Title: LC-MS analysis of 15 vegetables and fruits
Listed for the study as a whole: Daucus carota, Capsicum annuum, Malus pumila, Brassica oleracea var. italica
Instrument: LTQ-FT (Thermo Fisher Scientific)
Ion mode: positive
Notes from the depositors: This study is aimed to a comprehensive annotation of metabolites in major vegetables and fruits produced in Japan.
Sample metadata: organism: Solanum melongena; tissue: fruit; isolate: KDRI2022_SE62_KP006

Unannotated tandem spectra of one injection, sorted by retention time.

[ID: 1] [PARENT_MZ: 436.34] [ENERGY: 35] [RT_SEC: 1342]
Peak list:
#1 391.00:999
$$$$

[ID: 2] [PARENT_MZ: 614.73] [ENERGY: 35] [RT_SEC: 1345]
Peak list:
#1 210.97:58
#2 320.74:85
#3 331.13:45
#4 355.12:740
#5 356.12:738
#6 357.06:337
#7 481.89:62
#8 484.04:415
#9 485.07:999
#10 486.11:585
#11 517.01:199
#12 551.74:113
#13 567.75:87
#14 570.39:106
#15 596.24:518
#16 597.27:344
$$$$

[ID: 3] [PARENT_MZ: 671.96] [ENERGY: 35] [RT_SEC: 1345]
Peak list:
#1 408.36:215
#2 480.03:689
#3 510.46:522
#4 541.20:439
#5 542.83:445
#6 556.13:563
#7 573.25:488
#8 574.27:834
#9 599.01:232
#10 614.15:604
#11 634.08:398
#12 635.80:999
#13 642.42:495
#14 653.00:379
$$$$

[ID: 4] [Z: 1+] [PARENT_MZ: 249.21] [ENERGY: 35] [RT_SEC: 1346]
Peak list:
#1 100.94:49
#2 114.72:333
#3 116.92:185
#4 126.95:57
#5 144.92:68
#6 173.00:999
#7 175.03:54
#8 189.00:48
#9 202.96:302
#10 212.79:72
#11 230.90:421
$$$$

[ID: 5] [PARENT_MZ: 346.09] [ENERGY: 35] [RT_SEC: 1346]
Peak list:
#1 129.03:169
#2 129.81:57
#3 158.62:50
#4 174.85:74
#5 183.94:288
#6 222.90:89
#7 229.23:48
#8 243.23:51
#9 260.01:51
#10 261.08:46
#11 269.11:79
#12 271.17:999
#13 272.04:100
#14 283.73:60
#15 286.10:91
#16 287.69:100
#17 300.11:230
#18 302.08:91
#19 303.15:78
#20 304.98:341
#21 308.76:89
#22 314.14:67
#23 315.85:120
#24 327.51:370
#25 328.25:691
#26 329.15:78
#27 331.38:72
#28 339.76:451
$$$$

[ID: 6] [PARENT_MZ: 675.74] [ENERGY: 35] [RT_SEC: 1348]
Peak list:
#1 283.91:230
#2 494.91:366
#3 513.25:560
#4 543.98:123
#5 546.17:259
#6 577.15:317
#7 586.81:135
#8 587.72:296
#9 630.14:189
#10 657.08:999
#11 658.34:120
$$$$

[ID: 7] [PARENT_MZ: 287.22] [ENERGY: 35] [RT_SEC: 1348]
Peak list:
#1 98.88:49
#2 123.94:558
#3 124.95:819
#4 148.43:49
#5 152.89:48
#6 160.94:72
#7 172.88:50
#8 174.82:57
#9 186.93:47
#10 190.15:48
#11 199.10:114
#12 205.98:105
#13 212.96:85
#14 215.05:46
#15 222.89:61
#16 224.87:208
#17 240.95:175
#18 242.15:142
#19 245.39:44
#20 251.04:135
#21 259.31:84
#22 269.11:999
#23 270.04:110
#24 270.95:101
#25 271.70:45
#26 274.68:53
#27 278.87:74
#28 280.79:187
$$$$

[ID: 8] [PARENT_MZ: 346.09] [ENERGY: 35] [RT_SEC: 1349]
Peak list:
#1 111.92:186
#2 129.03:409
#3 129.99:57
#4 131.98:77
#5 150.00:41
#6 183.99:182
#7 200.38:43
#8 213.84:95
#9 219.33:40
#10 250.88:41
#11 251.87:54
#12 271.23:999
#13 272.29:132
#14 286.22:56
#15 299.99:159
#16 305.02:173
#17 310.12:63
#18 318.21:40
#19 327.48:375
#20 328.23:625
#21 329.28:66
#22 333.95:81
#23 339.56:168
#24 340.55:220
$$$$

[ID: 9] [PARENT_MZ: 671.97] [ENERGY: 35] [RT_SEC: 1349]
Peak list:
#1 284.09:245
#2 298.89:168
#3 311.30:131
#4 316.19:410
#5 366.97:183
#6 460.02:508
#7 472.84:999
#8 478.41:460
#9 501.45:379
#10 573.19:816
#11 574.43:566
#12 588.50:235
#13 595.80:394
#14 598.72:382
#15 607.84:236
#16 619.04:306
#17 628.95:407
#18 654.00:688
$$$$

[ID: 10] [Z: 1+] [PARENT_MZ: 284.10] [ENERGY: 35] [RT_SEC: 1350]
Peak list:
#1 151.91:999
$$$$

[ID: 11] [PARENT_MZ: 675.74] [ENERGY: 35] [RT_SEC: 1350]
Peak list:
#1 310.93:136
#2 392.04:257
#3 407.16:181
#4 409.03:149
#5 483.03:255
#6 501.03:854
#7 541.37:149
#8 561.48:189
#9 577.95:281
#10 613.89:999
#11 639.25:232
#12 640.13:269
#13 656.71:341
$$$$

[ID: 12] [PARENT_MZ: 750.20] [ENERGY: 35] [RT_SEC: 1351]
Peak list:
#1 570.02:907
#2 628.21:83
#3 652.21:117
#4 677.52:838
#5 704.25:999
$$$$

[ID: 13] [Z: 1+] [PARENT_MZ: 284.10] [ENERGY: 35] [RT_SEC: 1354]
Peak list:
#1 151.93:999
$$$$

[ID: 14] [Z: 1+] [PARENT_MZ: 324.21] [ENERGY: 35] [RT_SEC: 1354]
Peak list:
#1 268.10:999
$$$$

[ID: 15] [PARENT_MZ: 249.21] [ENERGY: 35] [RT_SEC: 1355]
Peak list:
#1 100.90:71
#2 114.91:337
#3 116.94:135
#4 173.00:999
#5 174.82:94
#6 188.92:44
#7 199.74:43
#8 202.99:250
#9 230.99:457
#10 240.02:73
$$$$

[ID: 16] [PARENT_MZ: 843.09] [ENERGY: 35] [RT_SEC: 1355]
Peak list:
#1 662.37:659
#2 706.99:429
#3 710.31:999
#4 745.15:919
#5 823.14:318
$$$$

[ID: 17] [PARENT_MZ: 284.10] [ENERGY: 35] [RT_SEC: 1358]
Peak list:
#1 151.87:999
$$$$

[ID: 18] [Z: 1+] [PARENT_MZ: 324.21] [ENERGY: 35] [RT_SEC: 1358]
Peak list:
#1 268.10:999
$$$$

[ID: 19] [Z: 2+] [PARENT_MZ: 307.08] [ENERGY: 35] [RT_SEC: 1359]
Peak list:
#1 129.88:915
#2 130.95:54
#3 131.95:43
#4 175.00:82
#5 176.00:105
#6 242.54:257
#7 260.49:53
#8 261.15:41
#9 269.66:340
#10 275.63:443
#11 289.04:86
#12 298.52:924
#13 355.07:999
#14 356.12:87
#15 381.04:59
#16 409.19:137
#17 484.16:614
#18 485.18:54
#19 538.22:116
$$$$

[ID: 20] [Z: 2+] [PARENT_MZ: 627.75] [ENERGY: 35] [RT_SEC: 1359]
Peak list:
#1 265.44:113
#2 309.38:69
#3 323.02:89
#4 352.83:93
#5 355.10:61
#6 366.02:82
#7 383.09:332
#8 399.71:65
#9 404.78:96
#10 407.34:133
#11 413.58:89
#12 448.53:233
#13 449.22:456
#14 449.92:69
#15 480.48:202
#16 481.13:184
#17 483.72:65
#18 488.51:922
#19 532.88:110
#20 542.00:65
#21 561.57:999
#22 574.33:145
#23 591.16:74
#24 652.15:197
#25 673.98:312
#26 805.89:289
#27 814.25:61
#28 976.20:169
$$$$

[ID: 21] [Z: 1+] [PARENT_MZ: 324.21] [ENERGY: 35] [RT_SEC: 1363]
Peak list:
#1 268.13:999
$$$$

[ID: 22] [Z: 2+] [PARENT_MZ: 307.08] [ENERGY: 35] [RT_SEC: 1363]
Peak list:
#1 129.87:859
#2 174.95:85
#3 242.58:275
#4 260.86:64
#5 269.63:359
#6 275.56:496
#7 289.04:50
#8 298.50:830
#9 299.16:170
#10 355.06:999
#11 356.11:89
#12 380.95:48
#13 409.12:122
#14 484.12:518
#15 485.19:90
#16 538.09:148
$$$$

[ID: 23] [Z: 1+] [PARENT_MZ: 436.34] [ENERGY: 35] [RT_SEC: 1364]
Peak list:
#1 390.96:999
$$$$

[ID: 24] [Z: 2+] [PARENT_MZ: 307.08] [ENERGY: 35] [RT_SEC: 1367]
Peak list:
#1 129.86:999
#2 174.96:88
#3 176.00:77
#4 242.68:447
#5 260.81:97
#6 269.59:400
#7 275.60:593
#8 289.15:92
#9 298.56:932
#10 355.06:926
#11 356.15:87
#12 380.98:57
#13 409.15:130
#14 484.07:601
#15 485.20:63
#16 538.14:85
$$$$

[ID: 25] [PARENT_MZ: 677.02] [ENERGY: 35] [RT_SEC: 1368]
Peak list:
#1 441.95:432
#2 541.08:172
#3 543.22:187
#4 560.81:358
#5 579.39:984
#6 586.36:371
#7 605.70:772
#8 658.34:172
#9 659.25:999
$$$$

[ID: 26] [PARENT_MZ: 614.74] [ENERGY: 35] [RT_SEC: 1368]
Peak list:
#1 308.90:61
#2 323.00:71
#3 346.93:61
#4 350.13:51
#5 355.14:305
#6 356.26:402
#7 357.19:147
#8 408.87:59
#9 410.14:64
#10 465.89:70
#11 467.19:44
#12 467.88:58
#13 484.04:525
#14 485.11:999
#15 486.20:553
#16 539.30:64
#17 540.17:65
#18 553.12:147
#19 596.25:305
#20 597.29:124
$$$$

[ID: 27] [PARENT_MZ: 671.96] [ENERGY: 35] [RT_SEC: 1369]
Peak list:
#1 464.26:112
#2 490.82:391
#3 528.88:60
#4 573.26:82
#5 574.20:999
#6 628.08:119
$$$$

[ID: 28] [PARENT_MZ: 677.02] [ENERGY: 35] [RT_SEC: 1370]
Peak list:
#1 329.01:298
#2 412.31:834
#3 547.95:256
#4 556.13:297
#5 562.37:467
#6 563.06:212
#7 658.42:999
#8 659.20:173
$$$$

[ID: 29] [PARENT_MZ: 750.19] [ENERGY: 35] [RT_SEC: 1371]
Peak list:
#1 257.17:98
#2 429.62:167
#3 505.52:299
#4 578.14:133
#5 614.16:64
#6 652.13:999
$$$$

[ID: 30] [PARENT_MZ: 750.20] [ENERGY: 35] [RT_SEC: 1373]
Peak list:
#1 246.12:789
#2 483.19:546
#3 562.26:398
#4 603.03:592
#5 619.94:986
#6 651.99:999
$$$$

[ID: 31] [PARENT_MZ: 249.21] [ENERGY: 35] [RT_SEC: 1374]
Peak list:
#1 114.90:286
#2 116.91:156
#3 163.01:40
#4 172.99:999
#5 174.95:67
#6 193.05:51
#7 202.91:87
#8 212.89:42
#9 221.05:88
#10 231.02:291
#11 240.47:60
$$$$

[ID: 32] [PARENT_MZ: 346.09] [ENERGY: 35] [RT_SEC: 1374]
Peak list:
#1 112.03:49
#2 115.88:73
#3 129.00:201
#4 157.91:73
#5 170.27:66
#6 175.11:196
#7 184.01:89
#8 200.40:54
#9 202.81:47
#10 214.04:61
#11 226.26:61
#12 255.95:49
#13 271.34:999
#14 272.34:183
#15 281.81:62
#16 284.05:74
#17 285.93:60
#18 300.10:131
#19 301.22:71
#20 304.98:61
#21 309.19:49
#22 310.25:450
#23 311.20:99
#24 327.21:253
#25 328.17:384
#26 331.93:77
#27 337.35:164
#28 340.02:243
$$$$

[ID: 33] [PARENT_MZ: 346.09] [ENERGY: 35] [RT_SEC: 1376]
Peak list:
#1 111.94:106
#2 129.09:311
#3 157.98:76
#4 175.03:209
#5 184.02:71
#6 200.12:67
#7 255.82:71
#8 271.28:999
#9 272.31:172
#10 286.09:69
#11 300.02:205
#12 310.18:187
#13 311.33:57
#14 314.19:80
#15 317.83:69
#16 324.86:43
#17 327.39:171
#18 328.33:389
#19 329.17:53
#20 333.96:106
#21 334.59:55
#22 335.24:44
#23 336.39:50
#24 337.74:102
#25 339.97:73
#26 340.87:50
$$$$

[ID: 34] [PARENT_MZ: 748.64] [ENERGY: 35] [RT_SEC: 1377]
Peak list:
#1 428.95:417
#2 503.90:999
#3 567.95:399
#4 649.86:697
#5 650.68:231
#6 670.24:210
#7 673.08:491
#8 722.73:500
#9 732.21:272
$$$$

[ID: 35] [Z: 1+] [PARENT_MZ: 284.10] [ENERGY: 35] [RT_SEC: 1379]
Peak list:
#1 151.89:999
$$$$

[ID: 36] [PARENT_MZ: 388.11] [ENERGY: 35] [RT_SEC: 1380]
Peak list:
#1 370.12:142
#2 379.13:999
$$$$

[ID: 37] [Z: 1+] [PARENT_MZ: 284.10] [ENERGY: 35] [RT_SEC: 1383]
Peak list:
#1 151.93:999
$$$$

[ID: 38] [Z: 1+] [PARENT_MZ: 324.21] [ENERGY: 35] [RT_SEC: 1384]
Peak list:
#1 268.13:999
$$$$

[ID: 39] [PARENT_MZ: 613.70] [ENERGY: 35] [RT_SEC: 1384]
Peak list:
#1 355.07:766
#2 356.11:73
#3 466.09:54
#4 484.12:999
#5 485.09:90
#6 595.25:207
$$$$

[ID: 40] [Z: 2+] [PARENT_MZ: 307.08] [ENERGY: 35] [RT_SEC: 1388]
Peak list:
#1 129.89:919
#2 174.96:56
#3 175.98:52
#4 242.66:310
#5 260.78:56
#6 269.69:384
#7 275.60:452
#8 289.18:50
#9 298.56:876
#10 299.21:97
#11 355.05:999
#12 356.03:101
#13 381.04:63
#14 409.14:158
#15 484.13:570
#16 485.21:74
#17 538.14:176
$$$$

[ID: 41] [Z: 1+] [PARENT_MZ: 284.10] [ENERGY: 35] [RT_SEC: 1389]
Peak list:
#1 151.93:999
$$$$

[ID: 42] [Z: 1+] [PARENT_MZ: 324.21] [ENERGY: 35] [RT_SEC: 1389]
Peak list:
#1 268.12:999
$$$$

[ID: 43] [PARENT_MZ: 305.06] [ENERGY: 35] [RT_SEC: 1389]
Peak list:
#1 106.99:89
#2 116.02:247
#3 117.02:117
#4 131.88:131
#5 147.12:100
#6 165.08:272
#7 189.07:223
#8 201.04:78
#9 205.20:73
#10 223.66:76
#11 232.16:119
#12 242.93:74
#13 248.22:70
#14 251.48:65
#15 253.10:58
#16 256.82:75
#17 259.02:255
#18 259.90:100
#19 263.92:770
#20 268.50:175
#21 276.90:90
#22 286.30:482
#23 287.08:999
#24 288.51:207
#25 293.06:209
#26 294.32:240
#27 295.71:205
#28 298.90:201
$$$$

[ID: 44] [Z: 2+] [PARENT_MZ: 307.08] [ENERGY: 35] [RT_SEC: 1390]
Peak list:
#1 129.88:928
#2 174.91:56
#3 176.06:77
#4 242.50:271
#5 243.19:134
#6 269.62:367
#7 275.60:443
#8 289.22:53
#9 298.53:799
#10 299.29:249
#11 355.05:999
#12 356.15:140
#13 357.20:56
#14 381.04:57
#15 409.18:146
#16 484.11:618
#17 485.17:117
#18 538.11:161
$$$$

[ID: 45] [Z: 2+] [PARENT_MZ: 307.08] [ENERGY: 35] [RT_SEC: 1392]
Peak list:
#1 129.83:983
#2 174.89:76
#3 176.00:63
#4 242.64:333
#5 260.77:50
#6 269.53:312
#7 275.55:614
#8 289.01:60
#9 298.49:830
#10 299.10:95
#11 355.05:999
#12 356.14:57
#13 380.98:66
#14 409.16:124
#15 484.12:678
#16 485.16:53
#17 538.15:145
$$$$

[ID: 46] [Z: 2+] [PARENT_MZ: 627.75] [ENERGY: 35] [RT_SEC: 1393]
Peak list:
#1 204.06:73
#2 366.08:52
#3 399.52:75
#4 407.33:115
#5 436.25:59
#6 449.30:464
#7 465.03:52
#8 480.56:77
#9 488.57:640
#10 528.07:77
#11 529.05:72
#12 546.60:112
#13 554.76:237
#14 561.55:999
#15 562.49:86
#16 595.87:45
#17 609.40:88
#18 652.01:125
#19 674.23:76
#20 806.17:196
#21 814.33:67
#22 976.20:207
#23 1108.40:74
$$$$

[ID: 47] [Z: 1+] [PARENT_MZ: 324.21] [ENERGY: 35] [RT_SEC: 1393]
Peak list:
#1 268.10:999
$$$$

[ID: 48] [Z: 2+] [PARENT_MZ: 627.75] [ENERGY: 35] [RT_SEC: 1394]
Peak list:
#1 204.06:63
#2 326.64:76
#3 407.54:150
#4 449.16:435
#5 450.11:64
#6 480.50:110
#7 481.45:41
#8 488.62:999
#9 528.03:162
#10 554.55:235
#11 555.28:41
#12 561.59:842
#13 562.30:109
#14 595.28:63
#15 652.18:45
#16 674.08:145
#17 727.11:41
#18 806.04:126
#19 976.11:141
#20 1108.24:53
$$$$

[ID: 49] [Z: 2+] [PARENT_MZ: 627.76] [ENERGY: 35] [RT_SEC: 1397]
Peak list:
#1 326.70:113
#2 365.96:58
#3 407.46:107
#4 449.19:544
#5 480.78:101
#6 488.48:999
#7 497.82:40
#8 527.95:170
#9 546.37:47
#10 554.51:343
#11 561.53:812
#12 595.21:108
#13 609.28:40
#14 652.15:119
#15 674.02:130
#16 805.99:76
#17 814.15:56
#18 976.23:195
#19 1108.16:70
$$$$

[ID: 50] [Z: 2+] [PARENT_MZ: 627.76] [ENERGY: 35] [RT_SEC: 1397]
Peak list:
#1 326.79:51
#2 407.63:90
#3 449.19:477
#4 450.24:63
#5 473.54:44
#6 480.61:68
#7 488.57:999
#8 528.00:81
#9 554.76:184
#10 561.68:959
#11 595.18:45
#12 652.24:90
#13 660.18:43
#14 674.09:153
#15 806.02:70
#16 976.32:163
#17 1108.38:43
$$$$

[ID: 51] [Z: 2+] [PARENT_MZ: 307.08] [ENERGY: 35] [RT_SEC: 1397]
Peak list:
#1 129.87:960
#2 174.85:136
#3 175.97:254
#4 242.52:311
#5 243.26:44
#6 260.68:51
#7 269.62:373
#8 275.58:619
#9 289.20:77
#10 297.97:140
#11 298.58:866
#12 299.20:110
#13 355.05:999
#14 356.05:82
#15 380.95:41
#16 409.16:122
#17 484.11:699
#18 485.09:72
#19 538.16:174
$$$$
